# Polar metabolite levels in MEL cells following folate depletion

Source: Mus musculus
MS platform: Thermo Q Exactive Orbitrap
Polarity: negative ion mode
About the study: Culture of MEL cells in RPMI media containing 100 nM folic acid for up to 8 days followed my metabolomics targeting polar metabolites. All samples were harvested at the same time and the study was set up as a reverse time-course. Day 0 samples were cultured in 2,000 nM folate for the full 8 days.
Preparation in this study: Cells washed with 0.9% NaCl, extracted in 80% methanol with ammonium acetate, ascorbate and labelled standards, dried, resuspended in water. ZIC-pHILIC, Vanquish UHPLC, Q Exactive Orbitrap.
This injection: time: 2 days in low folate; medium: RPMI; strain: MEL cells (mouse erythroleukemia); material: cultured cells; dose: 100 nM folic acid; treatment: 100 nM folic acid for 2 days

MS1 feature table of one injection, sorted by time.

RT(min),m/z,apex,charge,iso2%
11.50,559.096,9.2e4,-,-
11.50,744.089,8.4e4,-,-
11.50,113.000,6.6e4,-,-
11.50,137.025,5.1e4,-,-
11.50,185.119,5.1e4,-,-
11.50,135.045,4.7e4,-,-
11.50,140.036,4.5e4,-,-
11.50,216.929,4.5e4,-,-
11.50,131.072,4.5e4,-,-
11.50,340.942,3.8e4,-,-
11.50,151.052,3.0e4,-,-
11.54,385.064,3.2e5,1,-
11.54,383.048,1.8e5,-,-
11.54,371.540,1.3e5,-,-
11.54,275.089,1.0e5,-,-
11.54,241.013,9.2e4,-,-
11.54,233.530,7.7e4,-,-
11.54,114.020,6.3e4,-,-
11.54,136.965,5.5e4,-,-
11.54,254.044,5.3e4,-,-
11.54,305.053,4.5e4,-,-
11.54,223.799,4.5e4,-,-
11.54,144.031,3.9e4,-,-
11.54,269.249,3.8e4,-,-
11.54,273.002,3.6e4,-,-
11.54,137.987,3.6e4,-,-
11.54,213.150,3.0e4,-,-
11.58,271.058,1.3e5,-,-
11.58,125.025,1.1e5,-,-
11.58,170.997,8.4e4,-,-
11.58,214.833,7.1e4,-,-
11.58,201.136,5.0e4,-,-
11.58,158.945,4.4e4,-,-
11.58,220.180,3.4e4,-,-
11.58,188.940,2.9e4,-,-
11.62,289.069,5.7e5,-,-
11.62,261.074,1.6e5,-,-
11.62,122.968,1.1e5,-,-
11.62,175.017,8.1e4,-,-
11.62,189.005,5.7e4,-,-
